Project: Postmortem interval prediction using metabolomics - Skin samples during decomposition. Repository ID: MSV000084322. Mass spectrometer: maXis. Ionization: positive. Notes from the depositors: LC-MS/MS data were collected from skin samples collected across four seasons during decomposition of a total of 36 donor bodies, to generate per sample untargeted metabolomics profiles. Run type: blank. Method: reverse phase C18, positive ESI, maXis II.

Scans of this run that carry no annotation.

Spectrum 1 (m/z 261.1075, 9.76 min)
**strong, over 20%** 261.107
**medium, 5 to 20%** 203.065
**weak, up to 5%** 199.169; 225.139; 238.008

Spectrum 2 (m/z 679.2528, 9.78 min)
**strong, over 20%** 337.103; 365.137; 366.141
**medium, 5 to 20%** 338.108; 366.106; 663.445
**weak, up to 5%** 233.070; 367.140; 439.198; 495.261; 677.474; 677.522

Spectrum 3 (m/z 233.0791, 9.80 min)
**strong, over 20%** 233.079
**medium, 5 to 20%** 232.829; 232.992; 233.140

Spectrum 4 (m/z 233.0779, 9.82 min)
**strong, over 20%** 233.079
**weak, up to 5%** 227.754

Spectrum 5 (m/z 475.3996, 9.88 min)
**strong, over 20%** 171.015; 475.395
**medium, 5 to 20%** 152.998; 223.095; 223.115; 302.973; 337.085; 337.115; 338.117; 391.291
**weak, up to 5%** 122.025; 154.007; 154.982; 155.029; 155.184; 162.992; 172.009; 172.990; 239.119; 241.116; 295.200; 392.219; 392.280; 454.987; 473.832

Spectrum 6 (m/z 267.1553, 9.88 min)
**strong, over 20%** 165.065; 208.103; 211.114

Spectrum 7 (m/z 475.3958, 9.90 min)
**strong, over 20%** 171.010; 475.394
**medium, 5 to 20%** 137.010; 152.998; 155.020; 172.011; 223.119; 239.115; 337.091; 391.303
**weak, up to 5%** 121.013; 132.102; 139.022; 154.001; 162.060; 173.007; 185.077; 187.038; 189.083; 207.076; 218.121; 221.090; 230.087; 233.089; 239.067; 240.099; 241.109; 242.108; 293.203; 310.786; 391.134; 392.305; 417.453; 458.275; 473.435

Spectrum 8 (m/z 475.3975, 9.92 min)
**strong, over 20%** 171.013; 475.394
**medium, 5 to 20%** 137.008; 139.023; 172.998; 173.015; 223.088; 223.115; 239.107; 337.099; 374.313
**weak, up to 5%** 90.960; 120.969; 152.996; 153.981; 155.021; 172.008; 194.062; 200.920; 221.088; 221.109; 239.074; 240.114; 374.230; 390.694; 391.232; 391.308; 391.925; 409.309; 410.871; 471.410; 473.296

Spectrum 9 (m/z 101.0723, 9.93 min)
**strong, over 20%** 101.071
**medium, 5 to 20%** 101.036

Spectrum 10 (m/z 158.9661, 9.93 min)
**strong, over 20%** 90.979; 135.977
**medium, 5 to 20%** 133.972

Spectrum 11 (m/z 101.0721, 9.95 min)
**strong, over 20%** 101.074
**medium, 5 to 20%** 101.028; 101.042

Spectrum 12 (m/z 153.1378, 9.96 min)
**strong, over 20%** 153.139
**medium, 5 to 20%** 84.964; 96.934; 107.949; 119.952; 125.968; 140.966; 142.969; 143.995
